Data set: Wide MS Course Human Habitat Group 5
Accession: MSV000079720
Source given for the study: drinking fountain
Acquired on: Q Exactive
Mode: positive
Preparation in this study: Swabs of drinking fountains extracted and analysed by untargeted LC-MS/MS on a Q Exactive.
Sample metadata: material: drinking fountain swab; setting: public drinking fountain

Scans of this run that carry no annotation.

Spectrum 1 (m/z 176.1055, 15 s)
[82.0531, 27] | [83.0572, 2] | [83.0617, 9] | [86.0247, 5] | [88.0227, 10] | [93.0461, 9] | [94.0531, 21] | [95.0504, 2] | [95.0607, 14] | [108.0685, 13] | [120.0568, 6] | [134.0729, 46] | [135.0791, 100] | [136.0842, 3] | [149.0249, 6] | [153.0912, 3] | [161.0846, 8] | [176.1080, 63]

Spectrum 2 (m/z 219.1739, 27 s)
[105.0711, 3] | [119.0869, 5] | [161.0978, 4] | [203.1463, 15] | [205.1602, 23] | [219.1776, 100]

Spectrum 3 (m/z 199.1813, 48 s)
[100.0761, 29] | [106.9933, 14] | [114.9719, 16] | [125.0026, 47] | [128.9508, 100] | [131.9744, 18] | [135.9470, 33] | [140.0465, 24] | [146.9612, 84] | [153.9579, 26] | [155.9745, 24] | [158.0048, 21] | [158.9611, 43] | [169.0493, 27] | [176.0131, 14] | [177.9588, 27] | [194.9433, 30] | [199.1804, 39]

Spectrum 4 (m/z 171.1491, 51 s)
[83.0870, 12] | [87.0569, 8] | [89.0725, 62] | [89.9414, 9] | [100.1137, 16] | [107.9522, 16] | [111.0457, 4] | [115.0521, 7] | [122.0211, 6] | [125.9630, 20] | [128.1454, 6] | [130.9683, 33] | [139.0410, 9] | [147.9713, 5] | [148.9792, 100] | [149.9428, 11] | [150.0145, 16] | [171.1519, 96]

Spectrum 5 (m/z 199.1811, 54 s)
[88.9697, 16] | [95.0505, 15] | [100.0760, 33] | [114.9729, 16] | [125.0028, 37] | [125.9625, 16] | [128.9508, 100] | [135.9454, 40] | [140.0467, 34] | [146.9612, 73] | [153.9580, 37] | [155.9746, 28] | [158.9635, 39] | [169.0491, 27] | [176.9737, 15] | [177.9562, 27] | [194.9435, 38] | [199.1803, 52]

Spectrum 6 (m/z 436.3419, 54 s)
[90.0800, 2] | [149.0232, 100] | [150.0287, 12] | [167.0361, 21] | [181.8170, 2] | [214.8521, 2] | [332.9012, 3] | [402.9285, 2]

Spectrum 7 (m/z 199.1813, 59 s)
[95.0505, 32] | [100.0771, 38] | [106.9936, 18] | [114.9729, 18] | [125.0026, 36] | [128.9508, 100] | [135.9469, 32] | [140.0468, 89] | [146.9612, 77] | [153.9580, 22] | [155.0722, 20] | [155.9766, 22] | [158.9611, 44] | [169.0495, 29] | [177.9564, 31] | [181.0879, 18] | [194.9434, 65] | [199.1805, 53]

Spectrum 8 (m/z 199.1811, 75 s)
[88.9698, 16] | [95.0505, 18] | [100.0771, 37] | [106.9933, 18] | [125.0025, 45] | [128.9507, 100] | [135.9454, 33] | [140.0469, 54] | [146.9631, 67] | [153.9556, 23] | [155.9747, 27] | [158.0050, 20] | [158.9633, 39] | [169.0492, 22] | [176.9841, 25] | [177.9588, 17] | [194.9436, 60] | [199.1805, 56]

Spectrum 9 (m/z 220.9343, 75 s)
[90.9771, 100] | [91.0552, 7] | [119.0508, 30] | [135.0451, 4] | [161.0991, 4] | [163.0411, 25] | [163.0770, 5] | [174.9864, 5] | [178.1250, 47] | [178.9308, 4] | [196.9427, 4] | [198.0051, 6] | [198.0183, 26] | [198.9802, 3] | [200.0178, 4]

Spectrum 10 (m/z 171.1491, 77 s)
[83.0870, 10] | [87.0567, 10] | [89.0724, 62] | [89.9414, 10] | [100.1137, 6] | [107.9521, 11] | [111.0458, 6] | [115.0518, 6] | [122.0212, 6] | [125.9628, 17] | [130.9682, 27] | [139.0408, 5] | [147.9711, 4] | [148.0207, 7] | [148.9791, 90] | [149.9424, 8] | [150.0143, 13] | [171.1517, 100]

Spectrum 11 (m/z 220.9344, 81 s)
[77.8939, 4] | [90.9771, 100] | [91.0552, 11] | [119.0493, 40] | [135.0451, 12] | [163.0391, 26] | [163.0764, 8] | [174.9870, 15] | [176.9820, 4] | [178.1226, 39] | [196.9412, 6] | [198.0033, 8] | [198.0217, 25]

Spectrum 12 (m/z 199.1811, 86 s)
[95.0503, 14] | [100.0761, 34] | [106.9924, 19] | [114.9717, 20] | [125.0026, 43] | [125.9626, 14] | [128.9508, 100] | [135.9454, 40] | [140.0468, 35] | [146.9613, 76] | [153.9559, 25] | [155.9768, 17] | [158.0027, 24] | [158.9613, 42] | [169.0520, 20] | [177.9563, 19] | [194.9463, 39] | [199.1805, 43]

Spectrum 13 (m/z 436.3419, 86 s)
[149.0233, 100] | [150.0284, 11] | [167.0359, 20] | [214.7974, 2] | [279.1616, 2] | [388.2166, 2]

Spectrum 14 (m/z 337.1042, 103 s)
[129.9345, 5] | [296.1515, 14] | [309.1075, 6] | [311.8181, 5] | [315.8914, 6] | [337.1032, 100]

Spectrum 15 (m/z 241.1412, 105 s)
[81.0708, 4] | [89.0603, 4] | [93.0712, 3] | [109.9340, 4] | [181.0516, 5] | [194.9436, 41] | [195.1256, 5] | [195.9465, 6] | [196.9428, 4] | [217.9597, 27] | [218.9614, 5] | [219.9587, 6] | [241.1409, 100]

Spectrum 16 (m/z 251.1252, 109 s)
[75.8743, 13] | [99.9880, 30] | [105.9352, 14] | [117.9987, 16] | [166.8760, 14] | [177.1283, 15] | [200.9212, 60] | [218.9321, 78] | [228.9166, 100] | [229.9981, 21] | [230.8848, 18] | [246.9273, 17]

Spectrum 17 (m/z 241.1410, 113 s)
[89.0607, 3] | [93.0709, 3] | [95.0506, 2] | [159.9151, 2] | [176.9345, 4] | [181.0517, 2] | [194.9436, 28] | [195.1256, 5] | [195.9469, 2] | [199.1477, 2] | [217.9598, 25] | [218.9617, 3] | [241.1410, 100]

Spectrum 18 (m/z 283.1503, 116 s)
[89.0610, 21] | [100.9005, 3] | [133.0871, 7] | [146.0679, 3] | [225.9067, 3] | [239.1517, 12] | [253.0892, 6] | [265.1452, 4] | [283.1507, 100]

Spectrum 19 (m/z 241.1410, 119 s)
[99.0453, 6] | [109.1022, 3] | [125.0973, 4] | [149.0970, 4] | [181.0522, 6] | [194.9435, 37] | [195.9456, 5] | [212.9547, 5] | [217.9593, 36] | [241.1402, 100]

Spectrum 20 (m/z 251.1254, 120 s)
[102.0580, 5] | [115.9612, 7] | [117.9987, 11] | [190.9366, 7] | [200.9214, 33] | [202.0204, 6] | [218.9313, 11] | [228.9172, 29] | [246.9256, 7] | [251.1293, 100]

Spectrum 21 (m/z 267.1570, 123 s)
[81.0189, 3] | [99.0456, 3] | [99.9025, 3] | [166.2014, 3] | [209.1188, 13] | [216.8939, 5] | [220.9085, 5] | [234.9043, 4] | [244.8893, 17] | [267.1609, 100]

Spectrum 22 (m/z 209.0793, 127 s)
[84.9611, 25] | [86.0610, 8] | [105.0350, 27] | [107.0868, 8] | [121.1027, 8] | [123.0816, 10] | [135.0815, 9] | [149.0597, 100] | [150.0661, 10] | [151.0405, 17] | [151.1135, 19] | [168.0784, 9] | [177.0569, 20] | [191.0715, 8] | [192.1021, 36] | [200.9207, 8] | [203.9409, 30] | [209.0823, 66]

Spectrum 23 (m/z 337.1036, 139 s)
[138.0659, 5] | [228.9322, 5] | [307.2246, 6] | [337.1027, 100]

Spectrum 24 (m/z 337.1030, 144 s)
[85.8741, 41] | [147.1710, 46] | [149.0723, 51] | [232.0733, 100] | [286.1436, 54] | [286.7136, 57] | [326.2168, 55]

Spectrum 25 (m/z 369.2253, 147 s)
[90.9777, 3] | [124.0886, 15] | [133.8343, 3] | [160.0566, 3] | [198.8744, 3] | [351.2207, 5] | [369.2247, 100]

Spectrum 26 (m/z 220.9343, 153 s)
[90.9771, 100] | [91.0550, 6] | [119.0495, 28] | [135.0454, 7] | [152.8240, 3] | [157.9750, 4] | [163.0409, 15] | [163.0771, 6] | [174.9874, 17] | [175.0293, 4] | [177.0921, 5] | [178.1225, 33] | [198.0033, 5] | [198.0206, 6]

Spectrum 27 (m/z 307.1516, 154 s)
[90.9776, 5] | [134.1492, 4] | [181.0522, 7] | [202.8620, 4] | [249.1141, 7] | [307.1505, 100]

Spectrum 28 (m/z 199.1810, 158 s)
[88.9698, 13] | [95.0505, 15] | [100.0762, 36] | [106.9935, 20] | [114.9730, 15] | [125.0027, 60] | [125.9628, 14] | [128.9508, 100] | [135.9455, 29] | [140.0468, 62] | [146.9613, 68] | [153.9558, 24] | [155.0724, 17] | [158.0049, 21] | [158.9634, 45] | [176.0161, 18] | [194.9460, 16] | [199.1835, 57]

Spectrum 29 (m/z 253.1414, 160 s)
[80.0699, 5] | [90.9778, 7] | [99.9881, 9] | [107.0932, 6] | [107.1282, 5] | [109.0659, 7] | [109.1023, 5] | [117.9988, 6] | [121.0157, 5] | [137.0044, 6] | [211.9861, 5] | [213.9254, 11] | [253.1448, 100]

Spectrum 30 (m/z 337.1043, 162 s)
[149.0718, 10] | [279.1075, 6] | [337.1035, 100]

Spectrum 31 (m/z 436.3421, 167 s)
[89.0612, 2] | [95.9527, 2] | [105.0171, 2] | [105.0250, 1] | [129.0384, 2] | [140.0684, 2] | [149.0233, 100] | [150.0287, 11] | [167.0362, 19] | [357.3642, 2]

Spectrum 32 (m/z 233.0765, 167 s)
[84.9609, 3] | [88.0228, 4] | [99.9874, 20] | [117.9990, 12] | [118.0877, 5] | [188.9264, 3] | [188.9702, 3] | [193.9317, 3] | [206.9809, 10] | [233.0763, 100]

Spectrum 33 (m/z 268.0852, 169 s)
[95.0863, 2] | [105.0349, 8] | [121.1023, 3] | [135.0825, 2] | [171.0341, 4] | [189.0458, 6] | [209.0508, 4] | [209.1196, 7] | [227.0589, 44] | [228.0647, 2] | [245.0470, 6] | [245.0695, 100] | [246.0770, 12] | [251.0414, 3] | [260.1732, 2] | [263.0549, 3] | [263.0800, 59] | [264.0864, 6]

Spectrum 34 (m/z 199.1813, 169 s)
[88.9690, 20] | [100.0761, 37] | [106.9935, 18] | [114.9720, 19] | [125.0026, 40] | [125.9627, 13] | [128.9509, 100] | [135.9453, 31] | [140.0468, 34] | [146.9613, 61] | [153.9559, 22] | [155.9762, 12] | [158.0030, 20] | [158.9638, 39] | [176.0159, 19] | [176.9747, 13] | [194.9461, 16] | [199.1805, 52]

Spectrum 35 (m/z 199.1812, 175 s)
[95.0506, 19] | [100.0761, 43] | [106.9935, 18] | [114.9719, 18] | [125.0026, 54] | [125.9626, 15] | [128.9509, 100] | [135.9455, 40] | [140.0469, 58] | [146.9613, 82] | [153.9559, 30] | [155.0724, 15] | [158.0027, 20] | [158.9636, 43] | [176.0137, 19] | [176.9745, 19] | [194.9460, 15] | [199.1806, 56]

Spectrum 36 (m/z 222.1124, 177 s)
[93.0713, 23] | [113.9640, 67] | [119.0508, 36] | [131.9748, 29] | [135.0453, 9] | [137.9651, 13] | [141.9586, 72] | [155.9746, 90] | [156.9828, 39] | [159.9693, 87] | [163.0412, 18] | [165.0568, 31] | [174.9957, 17] | [176.9826, 15] | [177.9564, 56] | [178.1253, 36] | [200.9724, 100] | [222.1159, 100]

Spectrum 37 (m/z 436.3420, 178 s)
[140.0688, 3] | [149.0232, 100] | [150.0178, 3] | [150.0288, 11] | [167.0361, 16] | [175.8266, 2]

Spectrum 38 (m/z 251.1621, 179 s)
[87.9957, 4] | [99.0457, 4] | [99.9883, 4] | [105.0349, 4] | [117.9985, 5] | [133.9715, 5] | [175.1133, 5] | [200.9209, 6] | [228.9161, 8] | [229.0743, 50] | [247.0854, 27] | [251.1618, 100]

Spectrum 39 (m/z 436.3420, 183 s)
[94.9602, 2] | [98.1138, 2] | [149.0232, 100] | [150.0286, 10] | [167.0361, 19] | [360.1335, 2]

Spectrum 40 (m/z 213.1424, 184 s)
[81.0711, 5] | [84.9610, 10] | [88.0761, 25] | [91.0553, 4] | [95.0865, 9] | [100.1134, 3] | [121.1026, 4] | [129.0480, 19] | [133.1024, 4] | [145.0446, 28] | [149.9419, 9] | [153.0927, 4] | [167.0714, 4] | [176.9390, 7] | [179.1026, 4] | [195.1187, 3] | [195.1347, 14] | [213.1449, 100]

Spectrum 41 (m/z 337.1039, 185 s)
[149.0726, 27] | [231.9417, 6] | [337.1033, 100]

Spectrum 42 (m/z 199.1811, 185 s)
[88.9698, 13] | [100.0772, 44] | [106.9924, 23] | [114.9718, 21] | [125.0028, 59] | [125.9628, 15] | [128.9508, 100] | [135.9471, 37] | [140.0469, 31] | [146.9611, 83] | [153.9580, 25] | [155.9769, 15] | [158.0049, 29] | [158.9636, 47] | [176.0161, 15] | [176.9742, 18] | [177.9589, 13] | [199.1805, 59]

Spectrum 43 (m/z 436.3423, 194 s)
[149.0253, 100] | [150.0286, 12] | [167.0360, 21] | [175.9275, 2] | [202.1126, 2] | [211.7873, 2] | [338.2077, 3]

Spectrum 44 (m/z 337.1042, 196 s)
[107.0504, 22] | [149.0726, 32] | [224.0200, 6] | [275.8592, 7] | [337.1037, 100]

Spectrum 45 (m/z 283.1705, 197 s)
[79.0553, 2] | [89.0608, 2] | [107.0494, 100] | [108.0539, 10] | [121.0667, 1] | [133.0664, 4] | [133.0868, 2] | [147.0823, 6] | [189.1300, 12] | [190.1332, 1] | [192.9642, 1] | [217.0843, 1] | [239.1516, 2] | [253.0905, 2] | [261.0454, 5] | [283.1713, 8]

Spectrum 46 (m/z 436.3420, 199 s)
[128.0635, 2] | [132.0626, 2] | [132.9839, 2] | [149.0253, 100] | [150.0286, 11] | [167.0361, 19] | [218.8044, 2] | [279.1626, 3]

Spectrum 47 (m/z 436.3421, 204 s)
[79.8958, 2] | [81.8906, 2] | [97.9296, 2] | [149.0232, 100] | [150.0284, 11] | [167.0360, 14] | [255.2632, 2]

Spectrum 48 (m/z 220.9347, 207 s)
[90.9771, 100] | [91.0552, 6] | [111.9693, 4] | [119.0493, 33] | [135.0457, 13] | [137.0990, 3] | [157.9749, 4] | [163.0408, 15] | [163.0779, 13] | [165.0930, 3] | [174.9871, 5] | [175.0304, 4] | [176.9837, 3] | [178.1227, 32] | [196.1180, 3] | [198.0028, 4] | [198.0191, 4] | [199.9991, 3]

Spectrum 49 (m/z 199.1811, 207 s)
[88.9699, 15] | [95.0505, 11] | [100.0761, 44] | [106.9935, 15] | [114.9731, 22] | [125.0026, 34] | [125.9627, 13] | [128.9509, 100] | [135.9456, 35] | [140.0467, 27] | [146.9613, 62] | [153.9560, 21] | [158.0049, 14] | [158.9614, 42] | [176.0160, 14] | [176.9746, 16] | [177.9587, 11] | [199.1806, 53]

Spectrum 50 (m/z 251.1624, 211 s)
[95.0868, 6] | [99.9882, 5] | [105.0339, 4] | [107.0866, 5] | [117.9992, 6] | [119.0872, 4] | [123.0819, 6] | [133.9718, 6] | [135.1175, 4] | [141.0914, 4] | [186.9850, 4] | [200.9204, 6] | [247.0875, 5] | [251.1619, 100]

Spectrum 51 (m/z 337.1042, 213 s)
[82.1016, 5] | [149.0723, 19] | [232.9323, 8] | [259.8018, 6] | [337.1040, 100]

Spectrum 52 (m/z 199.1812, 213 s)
[83.0867, 11] | [88.9698, 17] | [95.0506, 12] | [100.0771, 32] | [114.0567, 18] | [114.9731, 19] | [125.0027, 39] | [125.9628, 14] | [128.9509, 100] | [135.9453, 34] | [140.0467, 28] | [146.9612, 73] | [153.9558, 28] | [158.0047, 17] | [158.9613, 50] | [176.0157, 16] | [176.9716, 24] | [199.1806, 70]

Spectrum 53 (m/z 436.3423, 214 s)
[87.9277, 2] | [89.0567, 2] | [89.1100, 2] | [113.9642, 2] | [149.0233, 100] | [150.0288, 10] | [167.0359, 16]

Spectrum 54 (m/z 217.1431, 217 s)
[81.0709, 8] | [82.9459, 6] | [83.0866, 8] | [93.0709, 15] | [95.0867, 17] | [97.0663, 24] | [107.0870, 20] | [111.0813, 6] | [111.1179, 6] | [130.0334, 7] | [135.1185, 100] | [153.1273, 66] | [154.9424, 7] | [172.9546, 27] | [190.9654, 7] | [194.9456, 21] | [203.1451, 7] | [217.1468, 95]

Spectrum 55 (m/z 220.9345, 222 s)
[90.9771, 100] | [91.0552, 6] | [111.9696, 4] | [119.0508, 27] | [119.0870, 3] | [135.0453, 7] | [153.9818, 4] | [157.9758, 7] | [161.0972, 5] | [163.0411, 20] | [163.0774, 14] | [175.0293, 5] | [175.9205, 3] | [178.1251, 30] | [198.0199, 5]

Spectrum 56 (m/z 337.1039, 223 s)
[128.0164, 5] | [136.9601, 5] | [149.0722, 15] | [152.1172, 4] | [262.2144, 4] | [337.1035, 100]

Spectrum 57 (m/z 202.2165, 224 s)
[86.1095, 3] | [111.9137, 3] | [116.9756, 4] | [125.0965, 3] | [128.1444, 3] | [132.9706, 4] | [138.9890, 3] | [139.9821, 58] | [150.9814, 4] | [160.9663, 4] | [162.9999, 12] | [178.9755, 3] | [202.2164, 100]

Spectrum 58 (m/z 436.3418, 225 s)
[149.0232, 100] | [150.0287, 12] | [167.0359, 17] | [213.1148, 4] | [227.1296, 3] | [231.1250, 3] | [245.1402, 5] | [338.3843, 3] | [401.2243, 5]

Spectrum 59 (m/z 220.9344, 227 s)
[90.9771, 100] | [91.0556, 10] | [93.0574, 3] | [95.0868, 4] | [119.0506, 27] | [123.0816, 3] | [135.0453, 10] | [135.0810, 3] | [139.9649, 3] | [153.9809, 3] | [163.0408, 14] | [163.0773, 11] | [163.1125, 4] | [174.9862, 5] | [175.0310, 3] | [178.1226, 29]

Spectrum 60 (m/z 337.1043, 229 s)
[135.9006, 4] | [149.0724, 6] | [181.9023, 5] | [315.6656, 5] | [337.1043, 100]

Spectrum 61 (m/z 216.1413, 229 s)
[80.9491, 14] | [92.0538, 11] | [97.1025, 3] | [109.1025, 3] | [130.0340, 5] | [157.0281, 28] | [169.1421, 3] | [176.1473, 5] | [194.9461, 16] | [216.1447, 100]

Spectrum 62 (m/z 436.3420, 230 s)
[113.1339, 3] | [140.0697, 3] | [149.0233, 100] | [150.0288, 12] | [167.0360, 21] | [189.1141, 3] | [202.0441, 3] | [213.1152, 3] | [227.1320, 5] | [356.0916, 3] | [366.7966, 3]

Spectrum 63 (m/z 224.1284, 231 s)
[79.0552, 12] | [93.0704, 28] | [113.9639, 82] | [121.0667, 21] | [124.0884, 22] | [125.0725, 24] | [131.9760, 28] | [132.9598, 8] | [141.9604, 48] | [155.9746, 65] | [156.9844, 8] | [159.9691, 66] | [165.0544, 40] | [177.9563, 45] | [200.9724, 60] | [201.9759, 16] | [207.1412, 13] | [224.1315, 100]

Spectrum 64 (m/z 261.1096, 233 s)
[78.9777, 5] | [90.9772, 67] | [110.0075, 6] | [127.8634, 5] | [136.1260, 6] | [149.0233, 39] | [175.0300, 6] | [190.8765, 5] | [261.1087, 100]

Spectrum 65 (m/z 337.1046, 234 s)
[75.0588, 4] | [80.9492, 4] | [81.8858, 4] | [141.8587, 5] | [149.0716, 10] | [296.1526, 9] | [320.9029, 5] | [337.1043, 100]

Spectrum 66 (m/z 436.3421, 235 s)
[82.9181, 2] | [94.0200, 2] | [149.0232, 100] | [150.0285, 14] | [167.0359, 17]

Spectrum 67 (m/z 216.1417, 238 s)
[80.9488, 6] | [90.9779, 4] | [92.0540, 10] | [121.1034, 2] | [141.0976, 2] | [157.0262, 23] | [176.1484, 11] | [194.9463, 13] | [216.1412, 100]

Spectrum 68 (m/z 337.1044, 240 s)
[112.0160, 4] | [149.0723, 8] | [337.1044, 100]

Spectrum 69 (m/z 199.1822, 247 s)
[81.0711, 12] | [95.0865, 13] | [100.0761, 50] | [114.0562, 14] | [114.9729, 17] | [125.0026, 30] | [125.9623, 15] | [128.9509, 100] | [135.9456, 26] | [140.0468, 24] | [146.9613, 74] | [153.9559, 30] | [158.0048, 17] | [158.1537, 25] | [158.9637, 38] | [176.9747, 16] | [177.9581, 14] | [199.1806, 75]

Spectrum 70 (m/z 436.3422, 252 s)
[85.9655, 3] | [119.9432, 4] | [121.9707, 3] | [149.0234, 100] | [150.0279, 12] | [156.1679, 3] | [167.0361, 14]

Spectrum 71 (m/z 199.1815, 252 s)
[81.0709, 8] | [88.9695, 10] | [95.0504, 13] | [100.0760, 42] | [114.0567, 13] | [114.9730, 15] | [125.0026, 26] | [128.9508, 100] | [135.9473, 22] | [140.0486, 20] | [146.9611, 67] | [153.9582, 19] | [158.0045, 7] | [158.1557, 7] | [158.9617, 37] | [176.0148, 7] | [176.9745, 14] | [199.1807, 70]

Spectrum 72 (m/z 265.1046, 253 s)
[76.0242, 2] | [123.0039, 3] | [128.9543, 3] | [158.1360, 3] | [164.9580, 4] | [265.1046, 100]

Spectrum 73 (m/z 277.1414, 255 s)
[80.9492, 25] | [90.9778, 6] | [132.8559, 4] | [149.0253, 100] | [213.9249, 12] | [219.0600, 27] | [277.1455, 83]

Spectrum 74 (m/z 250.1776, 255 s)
[81.0714, 5] | [250.1778, 100]
